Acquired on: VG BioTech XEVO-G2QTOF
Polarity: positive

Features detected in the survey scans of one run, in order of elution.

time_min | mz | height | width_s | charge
4.97 | 449.115 | 4.2e2 | 2 | -
4.97 | 834.295 | 8.7e2 | 2 | -
4.97 | 648.202 | 4.8e2 | 1 | -
4.98 | 211.168 | 3.7e2 | 1 | -
4.98 | 627.185 | 3.6e2 | 1 | -
4.98 | 112.018 | 3.8e2 | 2 | -
4.99 | 648.212 | 5.3e2 | 2 | -
4.99 | 169.978 | 3.5e2 | 1 | -
4.99 | 186.956 | 3.4e2 | 2 | -
5.00 | 834.280 | 5.1e2 | 1 | 1
5.01 | 648.199 | 4.3e2 | 2 | -
5.01 | 171.147 | 4.0e2 | 1 | -
5.02 | 610.166 | 3.8e2 | 1 | -
5.02 | 545.178 | 3.7e2 | 1 | -
5.02 | 646.276 | 6.0e2 | 1 | -
5.02 | 610.152 | 4.5e2 | 1 | -
5.02 | 511.186 | 3.8e2 | 1 | -
5.02 | 613.199 | 4.4e2 | 1 | -
5.02 | 481.186 | 4.1e2 | 1 | -
5.03 | 1152.367 | 5.2e2 | 1 | -
5.03 | 1251.339 | 4.1e2 | 2 | -
5.03 | 589.147 | 4.8e2 | 0 | -
5.03 | 648.186 | 3.8e2 | 1 | -
5.03 | 563.206 | 3.6e2 | 1 | -
5.03 | 529.201 | 1.0e3 | 1 | -
5.03 | 209.153 | 3.5e2 | 3 | -
5.04 | 646.265 | 6.8e2 | 2 | -
5.04 | 589.135 | 6.2e2 | 1 | -
5.04 | 586.246 | 4.6e2 | 1 | 1
5.04 | 171.149 | 4.1e2 | 1 | -
5.04 | 666.181 | 5.8e2 | 1 | -
5.04 | 610.176 | 4.0e2 | 0 | -
5.04 | 628.165 | 3.7e2 | 2 | -
5.04 | 1153.344 | 3.5e2 | 1 | -
5.04 | 648.176 | 7.3e2 | 1 | -
5.04 | 763.121 | 3.5e2 | 1 | -
5.04 | 1171.380 | 3.4e2 | 1 | -
5.05 | 666.190 | 8.0e2 | 2 | -
5.05 | 1152.319 | 6.0e2 | 1 | -
5.05 | 586.238 | 3.8e2 | 1 | -
5.05 | 1170.334 | 7.3e2 | 1 | -
5.05 | 547.217 | 4.4e2 | 2 | -
5.05 | 551.237 | 3.6e2 | 1 | -
5.06 | 589.143 | 6.0e2 | 3 | -
5.06 | 1171.357 | 4.4e2 | 1 | -
5.06 | 610.150 | 8.2e2 | 2 | 1
5.06 | 1251.314 | 5.6e2 | 2 | -
5.06 | 529.205 | 1.0e3 | 1 | -
5.06 | 610.161 | 7.1e2 | 1 | -
5.06 | 581.202 | 5.1e2 | 1 | -
5.06 | 511.172 | 4.5e2 | 1 | -
5.06 | 563.195 | 3.9e2 | 1 | -
5.06 | 1169.387 | 6.2e2 | 2 | -
5.06 | 551.229 | 5.1e2 | 1 | -
5.06 | 492.172 | 4.9e2 | 2 | -
5.06 | 547.208 | 7.7e2 | 2 | -
5.07 | 1151.380 | 5.9e2 | 1 | -
5.07 | 1153.369 | 4.0e2 | 2 | -
5.07 | 547.200 | 6.5e2 | 3 | -
5.07 | 586.259 | 3.5e2 | 1 | -
5.07 | 628.177 | 3.5e2 | 1 | -
5.07 | 1152.310 | 3.5e2 | 1 | -
5.07 | 163.038 | 5.6e2 | 5 | -
5.07 | 589.130 | 5.2e2 | 2 | -
5.07 | 111.019 | 4.2e2 | 2 | -
5.08 | 485.243 | 6.7e2 | 1 | 1
5.08 | 497.221 | 6.5e2 | 1 | -
5.08 | 481.181 | 6.1e2 | 1 | -
5.08 | 630.272 | 6.0e2 | 2 | 1
5.08 | 467.243 | 5.1e2 | 2 | -
5.08 | 485.251 | 9.5e2 | 2 | -
5.08 | 1169.332 | 8.8e2 | 1 | 1
5.08 | 546.213 | 7.0e2 | 1 | -
5.08 | 725.379 | 4.7e2 | 2 | -
5.09 | 761.128 | 3.4e2 | 2 | -
5.09 | 763.126 | 5.1e2 | 1 | -
5.09 | 1250.280 | 3.5e2 | 1 | -
5.09 | 560.269 | 6.1e2 | 1 | -
5.10 | 511.189 | 9.2e2 | 3 | -
5.10 | 163.038 | 3.9e2 | 2 | -
5.10 | 627.156 | 6.4e2 | 2 | -
5.11 | 1256.382 | 1.0e3 | 1 | 1
5.11 | 497.204 | 4.5e2 | 1 | -
5.11 | 649.187 | 3.7e2 | 1 | -
5.11 | 497.231 | 3.5e2 | 1 | -
5.11 | 1151.351 | 3.4e2 | 2 | -
5.11 | 590.140 | 5.1e2 | 1 | -
5.11 | 595.187 | 6.8e2 | 1 | -
5.11 | 539.211 | 4.4e2 | 2 | 1
5.11 | 615.201 | 3.7e2 | 2 | -
5.12 | 1256.407 | 6.0e2 | 2 | 1
5.12 | 528.209 | 5.2e2 | 0 | 1
5.12 | 515.227 | 3.9e2 | 2 | -
5.12 | 493.178 | 4.6e2 | 1 | -
5.12 | 1257.334 | 3.7e2 | 1 | -
5.12 | 1134.304 | 3.6e2 | 1 | -
5.13 | 511.203 | 1.0e3 | 1 | -
5.13 | 614.180 | 6.1e2 | 1 | 1
5.13 | 1018.317 | 5.2e2 | 1 | -
5.13 | 614.218 | 5.1e2 | 1 | 1
